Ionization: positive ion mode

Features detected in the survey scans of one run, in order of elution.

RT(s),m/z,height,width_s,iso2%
1032,745.505,2.5e1,4,-
1032,103.952,2.5e1,7,-
1032,1085.745,1.2e1,4,-
1033,702.859,5.7e1,2,-
1033,541.550,4.9e1,4,-
1033,726.685,4.3e1,5,-
1033,490.424,3.1e1,4,-
1033,569.451,2.4e1,4,-
1034,498.492,5.4e1,32,-
1034,1083.764,4.8e1,4,-
1034,509.473,4.1e1,7,-
1034,737.529,3.5e1,4,-
1034,341.260,3.1e1,11,-
1034,530.451,3.0e1,5,-
1034,673.872,2.6e1,7,-
1034,454.437,2.4e1,4,-
1034,563.518,7.4e1,10,-
1034,572.505,6.5e1,6,-
1034,566.876,6.3e1,4,-
1034,679.679,5.0e1,4,-
1034,528.524,3.5e1,3,-
1034,464.419,2.5e1,2,-
1034,149.926,1.7e1,5,-
1035,422.336,7.4e1,6,-
1035,583.579,6.0e1,8,-
1035,555.562,5.5e1,16,-
1035,627.538,4.3e1,3,-
1035,809.836,3.2e1,6,-
1035,702.675,6.5e1,5,-
1035,549.505,6.5e1,7,-
1035,683.616,4.4e1,4,-
1035,102.090,1.8e1,6,-
1036,597.604,6.2e1,6,-
1036,701.648,4.4e1,10,-
1036,505.443,2.9e1,9,-
1036,612.536,5.2e1,6,-
1036,498.502,4.8e1,8,-
1036,542.557,4.4e1,7,-
1036,326.874,3.2e1,5,-
1036,684.204,2.7e1,5,-
1037,531.381,6.7e1,5,-
1037,573.513,4.9e1,2,-
1037,698.646,4.8e1,5,-
1037,599.519,4.4e1,7,-
1037,393.293,2.8e1,5,-
1037,400.304,1.9e1,5,-
1037,197.975,1.8e1,9,-
1037,643.586,6.5e1,13,-
1037,539.529,6.0e1,3,-
1037,587.513,5.8e1,7,-
1037,626.640,5.2e1,5,-
1037,518.457,4.9e1,4,-
1037,724.670,3.8e1,2,-
1037,401.936,3.7e1,4,-
1037,697.634,3.7e1,4,-
1037,528.540,3.4e1,5,-
1037,504.443,2.9e1,4,-
1037,470.464,2.9e1,7,-
1037,870.756,2.8e1,4,-
1037,909.767,2.4e1,4,-
1037,938.747,2.2e1,4,-
1037,471.333,1.7e1,6,-
1038,659.597,7.3e1,6,-
1038,532.483,6.1e1,4,-
1038,675.634,5.9e1,4,-
1038,559.485,5.0e1,8,-
1038,740.689,3.5e1,13,-
1038,727.675,2.9e1,7,-
1038,464.414,2.5e1,5,-
1038,686.199,1.8e1,3,-
1038,551.519,6.8e1,9,-
1038,677.655,6.6e1,6,-
1038,716.682,6.0e1,25,-
1038,712.656,4.2e1,5,-
1038,466.424,3.4e1,8,-
1038,772.759,2.5e1,4,-
1038,598.818,1.9e1,4,-
1039,655.578,5.2e1,9,-
1039,146.979,4.6e1,25,-
1039,478.436,3.3e1,6,-
1039,673.885,3.2e1,5,-
1039,756.713,3.0e1,10,-
1039,589.527,6.7e1,4,-
1039,687.645,5.2e1,7,-
1039,518.466,4.8e1,7,-
1039,802.774,4.4e1,10,-
1039,444.340,2.5e1,4,-
1039,974.793,2.4e1,5,-
1039,698.208,2.2e1,9,-
1040,597.600,5.5e1,5,-
1040,613.539,5.1e1,10,-
1040,355.276,4.8e1,8,-
1040,511.488,3.7e1,5,-
1040,530.465,2.9e1,5,-
1040,768.728,2.8e1,7,-
1040,495.463,2.2e1,4,-
1040,273.163,1.8e1,10,-
1040,369.288,1.8e1,3,-
1040,803.765,1.5e1,2,-
1040,838.826,5.2e1,8,-
1040,698.634,5.1e1,3,-
1040,506.459,5.0e1,4,-
1040,742.704,3.5e1,5,-
1040,715.697,2.8e1,6,-
1040,693.586,2.6e1,5,-
1040,479.432,2.0e1,4,-
1041,686.639,7.4e1,13,-
1041,679.664,6.0e1,4,-
1041,563.519,7.0e1,5,-
1041,508.482,6.7e1,14,-
1041,532.471,6.1e1,6,-
1041,572.509,5.9e1,9,-
1041,129.987,4.8e1,47,-
1041,541.543,4.4e1,13,-
1041,401.932,3.9e1,6,-
1041,450.393,2.2e1,6,-
1041,486.493,2.2e1,4,-
1041,508.932,1.6e1,5,-
1041,294.941,1.5e1,4,-
1042,643.568,5.7e1,7,-
1042,544.486,4.5e1,4,-
1042,906.818,3.8e1,12,-
1042,507.458,3.7e1,10,-
1042,493.445,2.7e1,5,-
1042,102.126,1.7e1,10,-
1042,357.258,1.7e1,5,-
1042,627.544,5.3e1,5,-
1042,641.573,5.0e1,9,-
1042,571.471,4.0e1,5,-
1042,726.662,4.0e1,7,-
1043,656.603,7.0e1,6,-
1043,692.697,6.9e1,4,-
1043,512.507,6.7e1,16,-
1043,675.646,6.6e1,10,-
1043,494.466,5.0e1,7,-
1043,708.701,5.0e1,4,-
1043,703.661,4.6e1,6,-
1043,545.462,4.2e1,5,-
1043,738.663,3.3e1,8,-
1043,407.332,2.2e1,8,-
1043,445.327,1.9e1,3,-
1043,659.610,7.2e1,6,-
1043,541.534,4.4e1,4,-
1043,521.471,4.3e1,6,-
1043,555.448,2.0e1,4,-
1044,657.590,7.4e1,13,-
1044,677.664,6.2e1,3,-
1044,742.495,4.7e1,6,-
1044,492.439,3.9e1,9,-
1044,605.896,3.8e1,3,-
1044,326.877,2.8e1,6,-
1044,938.742,2.7e1,4,-
1044,102.088,2.4e1,5,-
1044,393.297,2.1e1,3,-
1044,670.621,7.1e1,8,-
1044,637.636,7.0e1,3,-
1044,838.808,5.7e1,13,-
1044,480.441,4.2e1,9,-
1044,103.956,2.4e1,19,-
1044,569.840,1.3e1,9,-
1045,615.548,7.2e1,28,-
1045,680.697,6.1e1,3,-
1045,684.627,6.0e1,17,-
1045,600.527,5.7e1,5,-
1045,535.488,5.5e1,11,-
1045,498.483,4.7e1,3,-
1045,454.424,2.3e1,3,-
1045,503.423,2.2e1,4,-
1045,563.527,7.1e1,4,-
1045,706.700,6.7e1,11,-
1045,521.478,4.4e1,5,-
1045,509.473,4.3e1,11,-
1045,146.977,3.5e1,9,-
1045,557.461,2.5e1,5,-
1045,569.450,2.4e1,8,-
1045,450.400,2.2e1,4,-
1045,304.971,1.4e1,4,-
1046,549.508,7.1e1,19,-
1046,656.592,7.0e1,5,-
1046,537.510,6.5e1,21,-
1046,514.523,3.2e1,8,-
1046,464.404,2.4e1,4,-
1046,147.932,2.1e1,7,-
1046,677.649,6.3e1,7,-
1046,732.726,4.0e1,6,-
1046,513.518,2.4e1,8,-
1046,481.447,2.0e1,4,-
1047,659.610,7.3e1,23,-
1047,673.627,6.8e1,15,-
1047,627.552,5.7e1,7,-
1047,530.451,3.5e1,4,-
1047,497.478,2.9e1,10,-
1047,680.682,6.2e1,4,-
1047,506.461,5.0e1,4,-
1047,542.558,4.3e1,4,-
1047,511.492,4.2e1,7,-
1047,505.427,2.7e1,6,-
1047,529.416,2.7e1,7,-
1048,599.516,5.7e1,4,-
1048,613.533,5.4e1,7,-
1048,484.474,4.2e1,18,-
1048,870.766,3.4e1,5,-
1048,719.717,2.5e1,4,-
1048,525.500,5.1e1,4,-
1048,740.682,3.5e1,4,-
1048,425.352,3.3e1,7,-
1048,764.514,2.7e1,4,-
1048,1042.797,1.9e1,6,-
1049,612.523,4.5e1,7,-
1049,758.725,3.0e1,5,-
1049,760.754,2.7e1,4,-
1049,326.873,2.6e1,6,-
1049,575.393,2.2e1,7,-
1049,149.928,2.2e1,11,-
1049,1013.805,1.9e1,6,-
1049,730.698,4.9e1,12,-
1049,527.531,3.6e1,11,-
1049,537.895,3.2e1,5,-
1049,938.736,2.5e1,5,-
1050,577.527,7.2e1,7,-
1050,734.751,6.0e1,3,-
1050,401.928,4.4e1,3,-
1050,710.667,4.3e1,5,-
1050,683.605,4.3e1,6,-
1050,763.528,3.1e1,5,-
1050,625.514,3.1e1,3,-
1050,505.440,2.6e1,7,-
1050,575.513,6.5e1,13,-
1050,720.712,5.8e1,7,-
1050,598.604,5.6e1,3,-
1050,641.564,5.1e1,5,-
1050,701.642,4.8e1,4,-
1050,506.456,4.4e1,14,-
1050,729.690,2.5e1,3,-
1050,483.449,2.5e1,4,-
1050,454.435,2.1e1,7,-
1051,551.523,7.2e1,11,-
1051,546.490,6.8e1,12,-
1051,469.922,5.8e1,7,-
1051,532.480,5.6e1,11,-
1051,528.545,3.7e1,4,-
1051,483.460,2.6e1,12,-
1051,841.780,1.7e1,5,-
1051,401.276,1.7e1,6,-
1051,561.504,6.6e1,16,-
1051,421.322,6.1e1,6,-
1051,555.550,5.1e1,2,-
1051,712.656,4.7e1,5,-
1051,748.732,2.9e1,7,-
1051,502.413,2.3e1,10,-
1051,1110.778,2.0e1,4,-
1051,485.354,1.7e1,3,-
1052,553.536,7.2e1,9,-
1052,520.482,6.1e1,6,-
1052,584.593,5.7e1,4,-
1052,716.694,4.8e1,7,-
1052,500.503,3.7e1,4,-
1052,470.463,3.3e1,9,-
1052,870.780,3.1e1,4,-
1052,479.428,3.1e1,7,-
1052,456.442,2.1e1,7,-
1052,242.922,1.7e1,5,-
1052,700.660,7.2e1,8,-
1052,704.690,7.2e1,9,-
1052,570.582,6.3e1,15,-
1052,556.564,5.1e1,10,-
1052,612.632,4.6e1,3,-
1052,838.816,4.6e1,7,-
1052,545.475,4.1e1,21,-
1052,519.451,3.6e1,11,-
1052,752.712,2.4e1,4,-
1052,414.269,1.4e1,4,-
1053,575.522,5.8e1,10,-
1053,714.676,5.2e1,9,-
1053,482.470,4.6e1,3,-
1053,533.465,4.5e1,5,-
1053,1042.774,2.6e1,4,-
1053,457.337,1.7e1,7,-
1053,456.451,1.7e1,4,-
1053,427.280,1.3e1,4,-
1053,565.530,7.1e1,5,-
1053,520.467,6.9e1,5,-
1053,144.980,6.4e1,3,-
1053,597.605,6.0e1,9,-
1053,669.600,5.6e1,5,-
1053,555.562,5.3e1,4,-
1053,518.462,4.2e1,10,-
1053,528.531,3.7e1,8,-
1053,584.501,3.5e1,4,-
1053,722.749,3.5e1,5,-
1053,809.837,3.0e1,10,-
1053,570.482,2.9e1,3,-
1053,544.463,2.7e1,6,-
1053,486.489,2.5e1,7,-
1053,313.228,1.9e1,5,-
1053,818.763,1.8e1,5,-
1054,539.521,6.9e1,20,-
1054,563.523,6.4e1,15,-
1054,655.588,6.2e1,3,-
1054,532.472,5.6e1,7,-
1054,547.485,5.1e1,8,-
1054,691.685,4.4e1,3,-
1054,686.422,2.7e1,4,-
1054,663.440,2.0e1,6,-
1054,614.555,7.1e1,5,-
1054,682.633,6.3e1,7,-
1054,667.679,3.3e1,3,-
1054,766.728,3.1e1,12,-
1054,513.403,2.9e1,5,-
1055,558.487,6.2e1,12,-
1055,673.616,5.1e1,8,-
1055,509.473,3.6e1,5,-
1055,480.442,3.2e1,2,-
1055,619.437,2.7e1,7,-
1055,599.520,4.6e1,5,-
1055,406.328,4.1e1,8,-
1055,763.500,2.1e1,5,-
1056,565.542,7.4e1,6,-
1056,697.634,3.8e1,4,-
1056,478.425,2.1e1,3,-
1056,589.535,6.9e1,6,-
1056,401.935,4.2e1,10,-
1056,715.682,2.4e1,5,-
1056,447.901,2.4e1,4,-
1056,773.806,2.2e1,7,-
1056,907.798,1.8e1,4,-
1057,657.597,5.0e1,5,-
1057,726.676,4.2e1,6,-
1057,482.460,3.4e1,5,-
1057,804.769,1.5e1,3,-
1057,186.147,3.3e1,7,-
1057,756.736,2.5e1,6,-
1058,688.643,7.3e1,4,-
1058,696.636,5.7e1,5,-
1058,586.528,5.1e1,4,-
1058,673.877,4.1e1,4,-
1058,401.928,3.2e1,6,-
1058,492.445,3.0e1,3,-
1058,802.777,7.1e1,12,-
1058,702.671,6.2e1,10,-
1058,103.955,4.7e1,8,-
1058,569.581,4.2e1,12,-
1058,537.900,4.2e1,13,-
1058,1450.709,3.3e1,8,-
1058,764.523,3.2e1,6,-
1058,557.465,3.1e1,4,-
1058,1127.743,1.4e1,5,-
1059,945.816,4.1e1,12,-
1059,639.523,3.8e1,5,-
1059,547.495,3.6e1,3,-
1059,1074.728,3.4e1,5,-
1059,516.451,2.4e1,6,-
1059,1149.771,2.2e1,4,-
1059,105.953,1.9e1,3,-
1059,751.517,1.7e1,6,-
1059,734.767,6.5e1,5,-
1059,670.615,6.1e1,4,-
1059,870.767,5.6e1,5,-
1059,1314.728,5.4e1,7,-
1059,938.747,3.9e1,4,-
1059,685.431,3.9e1,6,-
1059,571.468,3.0e1,3,-
1060,469.915,7.3e1,16,-
1060,1178.754,7.3e1,8,-
1060,665.664,4.6e1,4,-
1060,1006.735,4.3e1,12,-
1060,1013.790,3.5e1,14,-
1060,1142.730,3.3e1,8,-
1060,506.466,3.3e1,4,-
1060,1210.690,3.1e1,7,-
1060,504.447,3.0e1,11,-
1060,762.751,2.8e1,4,-
1060,787.809,2.6e1,5,-
1060,1076.778,2.3e1,3,-
1060,809.855,4.3e1,4,-
1060,708.714,3.8e1,3,-
1060,627.651,1.5e1,4,-
1061,654.581,5.1e1,3,-
1061,679.664,4.8e1,4,-
1061,732.725,4.0e1,5,-
1061,742.708,3.7e1,5,-
1061,572.505,5.4e1,10,-
1061,537.514,5.1e1,4,-
1061,597.604,4.4e1,6,-
1061,544.476,4.2e1,7,-
1062,718.697,5.9e1,8,-
1062,627.538,5.2e1,9,-
1062,561.495,4.8e1,3,-
1062,533.469,4.5e1,6,-
1062,803.778,2.5e1,10,-
1062,478.418,1.6e1,5,-
1062,1315.728,1.5e1,5,-
1062,870.754,6.9e1,7,-
1062,643.576,6.8e1,19,-
1062,687.640,5.6e1,5,-
1062,698.642,5.2e1,11,-
1062,666.792,4.5e1,5,-
1062,877.829,3.9e1,11,-
1062,938.757,3.6e1,5,-
1062,464.413,2.4e1,4,-
